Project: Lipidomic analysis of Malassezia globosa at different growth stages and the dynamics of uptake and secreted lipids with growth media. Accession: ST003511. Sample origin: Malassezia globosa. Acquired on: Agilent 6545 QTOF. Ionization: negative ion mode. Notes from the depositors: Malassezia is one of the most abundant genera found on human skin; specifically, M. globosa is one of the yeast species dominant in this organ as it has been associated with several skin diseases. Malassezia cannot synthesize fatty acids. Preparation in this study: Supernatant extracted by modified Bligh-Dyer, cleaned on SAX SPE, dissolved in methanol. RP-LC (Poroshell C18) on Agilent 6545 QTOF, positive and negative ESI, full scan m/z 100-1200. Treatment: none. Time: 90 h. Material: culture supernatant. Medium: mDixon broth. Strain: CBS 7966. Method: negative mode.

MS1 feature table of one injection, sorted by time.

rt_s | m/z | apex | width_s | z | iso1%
777 | 206.015 | 1.1e3 | 5 | - | -
779 | 230.015 | 1.0e3 | 10 | - | -
780 | 160.009 | 1.3e3 | 4 | - | -
780 | 207.010 | 1.0e3 | 5 | - | -
780 | 159.021 | 1.1e3 | 4 | - | -
781 | 232.013 | 2.0e3 | 5 | - | -
782 | 161.004 | 1.2e3 | 3 | - | -
782 | 247.061 | 1.0e3 | 11 | - | -
783 | 629.517 | 1.9e3 | 5 | - | -
783 | 139.007 | 1.2e3 | 4 | - | -
783 | 489.315 | 1.7e3 | 28 | - | -
784 | 630.520 | 1.0e3 | 5 | - | -
784 | 187.004 | 2.9e3 | 17 | - | -
784 | 104.001 | 1.0e3 | 3 | - | -
785 | 293.179 | 1.5e3 | 4 | - | -
785 | 128.998 | 1.3e3 | 8 | - | -
786 | 104.997 | 2.5e3 | 3 | - | -
786 | 190.020 | 1.8e3 | 6 | - | -
787 | 186.957 | 1.0e3 | 5 | - | -
788 | 104.022 | 1.4e3 | 2 | - | -
788 | 142.925 | 1.1e3 | 3 | - | -
789 | 335.013 | 1.3e3 | 2 | - | -
790 | 245.030 | 1.1e3 | 3 | - | -
790 | 1025.162 | 1.3e3 | 4 | 1 | 98
791 | 805.106 | 1.0e3 | 5 | - | -
791 | 803.108 | 1.6e3 | 5 | - | -
792 | 168.836 | 1.4e3 | 3 | - | -
792 | 804.108 | 1.4e3 | 4 | - | -
792 | 875.147 | 1.3e3 | 3 | 1 | 65
792 | 148.007 | 1.1e3 | 3 | - | -
793 | 489.314 | 1.6e3 | 7 | - | -
793 | 246.027 | 1.4e3 | 11 | - | -
793 | 231.011 | 1.1e3 | 3 | - | -
794 | 337.206 | 1.1e3 | 13 | - | -
795 | 1004.232 | 1.7e3 | 5 | - | -
795 | 1033.240 | 1.2e3 | 5 | 1 | 85
795 | 118.997 | 9.9e2 | 2 | - | -
795 | 173.010 | 1.7e3 | 5 | - | -
796 | 235.023 | 1.3e3 | 4 | - | -
797 | 473.402 | 1.7e3 | 7 | 1 | 39
799 | 959.240 | 1.4e3 | 6 | - | -
799 | 284.269 | 1.1e3 | 2 | - | -
800 | 960.241 | 1.6e3 | 6 | 1 | 72
801 | 804.108 | 2.7e3 | 7 | 1 | 57
801 | 112.007 | 1.3e3 | 7 | - | -
801 | 207.010 | 1.3e3 | 12 | - | -
801 | 255.233 | 1.2e3 | 4 | - | -
802 | 803.107 | 2.9e3 | 6 | - | -
802 | 107.025 | 1.2e3 | 2 | - | -
802 | 1093.244 | 1.1e3 | 4 | 1 | 93
802 | 202.037 | 1.0e3 | 2 | - | -
802 | 142.925 | 1.0e3 | 4 | - | -
803 | 230.014 | 1.4e3 | 2 | - | -
803 | 165.041 | 1.6e3 | 5 | - | -
803 | 231.013 | 1.3e3 | 7 | - | -
803 | 239.060 | 1.2e3 | 6 | - | -
803 | 806.106 | 1.1e3 | 6 | 1 | 67
806 | 134.894 | 1.0e3 | 7 | - | -
807 | 125.899 | 1.4e3 | 4 | - | -
808 | 983.993 | 1.1e3 | 9 | - | -
808 | 160.009 | 1.0e3 | 3 | - | -
811 | 107.026 | 1.0e3 | 6 | - | -
813 | 275.018 | 1.1e3 | 2 | - | -
814 | 129.021 | 2.2e3 | 9 | - | -
814 | 247.061 | 1.2e3 | 6 | - | -
816 | 248.025 | 2.2e3 | 4 | - | -
816 | 174.024 | 1.6e3 | 6 | - | -
818 | 247.024 | 1.3e3 | 5 | - | -
820 | 189.021 | 1.0e3 | 3 | - | -
822 | 246.027 | 1.4e3 | 3 | - | -
823 | 116.928 | 1.5e3 | 3 | - | -
823 | 246.064 | 1.0e3 | 7 | - | -
824 | 159.022 | 1.1e3 | 6 | - | -
824 | 746.139 | 1.8e3 | 3 | 1 | 42
825 | 206.015 | 1.1e3 | 3 | - | -
825 | 429.304 | 1.1e3 | 9 | - | -
827 | 582.514 | 2.9e3 | 5 | 1 | 33
827 | 149.004 | 1.7e3 | 3 | - | -
828 | 172.830 | 1.4e3 | 4 | - | -
829 | 102.005 | 1.3e3 | 1 | - | -
829 | 206.014 | 1.6e3 | 4 | - | -
830 | 218.031 | 1.2e3 | 12 | - | -
830 | 529.323 | 1.0e3 | 14 | - | -
830 | 218.929 | 1.5e3 | 2 | - | -
830 | 148.008 | 1.3e3 | 3 | - | -
831 | 337.206 | 1.3e3 | 5 | - | -
831 | 245.030 | 1.2e3 | 3 | - | -
832 | 116.025 | 1.1e3 | 5 | - | -
832 | 161.005 | 1.3e3 | 5 | - | -
833 | 1095.857 | 1.9e3 | 4 | - | -
833 | 1007.900 | 1.3e3 | 6 | 1 | 69
835 | 139.007 | 1.3e3 | 4 | - | -
836 | 156.014 | 1.3e3 | 5 | - | -
838 | 190.019 | 1.4e3 | 4 | - | -
838 | 451.295 | 1.1e3 | 6 | - | -
839 | 247.023 | 1.0e3 | 6 | - | -
840 | 112.007 | 1.5e3 | 2 | - | -
841 | 175.021 | 1.8e3 | 3 | - | -
842 | 170.833 | 1.6e3 | 7 | - | -
843 | 262.038 | 1.2e3 | 6 | - | -
843 | 529.323 | 1.1e3 | 13 | - | -
844 | 182.988 | 1.6e3 | 5 | - | -
844 | 219.049 | 1.3e3 | 7 | - | -
844 | 134.866 | 1.9e3 | 3 | - | -
844 | 206.015 | 1.5e3 | 4 | - | -
844 | 104.021 | 1.0e3 | 1 | - | -
844 | 177.002 | 1.0e3 | 14 | - | -
845 | 107.025 | 1.2e3 | 7 | - | -
847 | 231.012 | 1.1e3 | 5 | - | -
847 | 745.140 | 1.5e3 | 4 | - | -
847 | 743.141 | 2.1e3 | 5 | - | -
847 | 160.009 | 1.2e3 | 12 | - | -
848 | 559.475 | 2.1e3 | 6 | 1 | 46
848 | 744.141 | 1.9e3 | 4 | - | -
848 | 249.021 | 1.7e3 | 12 | - | -
849 | 143.901 | 2.1e3 | 13 | - | -
849 | 139.007 | 1.0e3 | 5 | - | -
850 | 168.836 | 1.4e3 | 10 | - | -
850 | 607.460 | 3.0e3 | 8 | 1 | 44
850 | 247.025 | 1.5e3 | 29 | - | -
851 | 147.009 | 2.2e3 | 6 | - | -
851 | 233.029 | 1.1e3 | 14 | - | -
852 | 107.025 | 1.0e3 | 8 | - | -
854 | 1025.164 | 1.4e3 | 5 | - | -
854 | 255.234 | 1.2e3 | 3 | - | -
855 | 1026.164 | 1.3e3 | 5 | 1 | 96
855 | 326.189 | 1.0e3 | 3 | - | -
856 | 161.005 | 1.3e3 | 15 | - | -
858 | 230.014 | 1.4e3 | 4 | - | -
858 | 104.997 | 2.0e3 | 11 | - | -
859 | 246.065 | 1.2e3 | 3 | - | -
859 | 146.012 | 2.2e3 | 6 | - | -
860 | 148.008 | 1.2e3 | 3 | - | -
860 | 134.865 | 1.9e3 | 3 | - | -
861 | 128.001 | 1.1e3 | 4 | - | -
862 | 105.017 | 1.7e3 | 9 | - | -
862 | 339.201 | 1.6e3 | 11 | - | -
863 | 460.315 | 1.2e3 | 29 | - | -
863 | 657.549 | 2.5e3 | 5 | 1 | 60
864 | 558.332 | 1.2e3 | 12 | - | -
866 | 129.003 | 1.0e3 | 6 | - | -
867 | 459.316 | 1.3e3 | 3 | - | -
867 | 559.476 | 1.5e3 | 3 | 1 | 53
868 | 416.326 | 1.0e3 | 6 | - | -
868 | 231.012 | 1.0e3 | 3 | - | -
869 | 128.999 | 1.3e3 | 7 | - | -
870 | 417.323 | 1.6e3 | 9 | - | -
870 | 532.321 | 1.1e3 | 33 | - | -
870 | 230.014 | 1.1e3 | 4 | - | -
871 | 876.146 | 1.1e3 | 4 | 1 | 73
872 | 219.050 | 1.1e3 | 8 | - | -
872 | 1078.249 | 1.4e3 | 5 | - | -
872 | 1083.245 | 1.2e3 | 5 | 1 | 49
872 | 1169.261 | 1.1e3 | 5 | - | -
873 | 1079.247 | 2.9e3 | 5 | 1 | 105
873 | 1168.274 | 1.1e3 | 2 | - | -
873 | 177.016 | 1.1e3 | 7 | - | -
873 | 239.060 | 2.0e3 | 4 | - | -
873 | 165.041 | 1.5e3 | 4 | - | -
873 | 1108.259 | 1.3e3 | 6 | 1 | 99
873 | 1107.259 | 1.1e3 | 4 | - | -
874 | 1167.263 | 1.3e3 | 5 | 1 | 101
876 | 102.005 | 1.0e3 | 4 | - | -
877 | 193.012 | 1.0e3 | 2 | - | -
877 | 217.035 | 1.1e3 | 12 | - | -
878 | 123.902 | 1.5e3 | 5 | - | -
878 | 247.025 | 1.2e3 | 7 | - | -
879 | 218.031 | 1.7e3 | 3 | - | -
879 | 1033.259 | 1.6e3 | 5 | 1 | 81
879 | 142.925 | 1.1e3 | 3 | - | -
881 | 805.983 | 1.0e3 | 3 | - | -
881 | 161.005 | 1.7e3 | 3 | - | -
882 | 231.013 | 1.1e3 | 11 | - | -
883 | 105.017 | 1.7e3 | 2 | - | -
883 | 156.015 | 1.6e3 | 3 | - | -
885 | 246.027 | 1.7e3 | 8 | - | -
885 | 119.025 | 1.2e3 | 9 | - | -
887 | 232.013 | 2.2e3 | 10 | - | -
888 | 155.017 | 1.1e3 | 3 | - | -
888 | 247.062 | 1.6e3 | 3 | - | -
889 | 109.041 | 1.2e3 | 4 | - | -
890 | 231.011 | 1.2e3 | 3 | - | -
891 | 247.025 | 1.4e3 | 6 | - | -
891 | 118.996 | 1.1e3 | 3 | - | -
891 | 104.001 | 1.4e3 | 2 | - | -
892 | 875.147 | 1.5e3 | 5 | - | -
893 | 159.022 | 1.0e3 | 8 | - | -
893 | 876.148 | 1.2e3 | 4 | 1 | 88
894 | 182.989 | 1.8e3 | 3 | - | -
895 | 200.059 | 1.0e3 | 4 | - | -
896 | 218.929 | 2.1e3 | 1 | - | -
896 | 128.999 | 1.9e3 | 5 | - | -
896 | 128.002 | 1.3e3 | 2 | - | -
896 | 177.001 | 1.0e3 | 5 | - | -
896 | 142.925 | 9.9e2 | 7 | - | -
897 | 221.025 | 1.2e3 | 5 | - | -
898 | 132.013 | 1.8e3 | 3 | - | -
898 | 129.021 | 1.7e3 | 3 | - | -
898 | 234.027 | 1.2e3 | 4 | - | -
900 | 982.990 | 2.7e3 | 36 | - | -
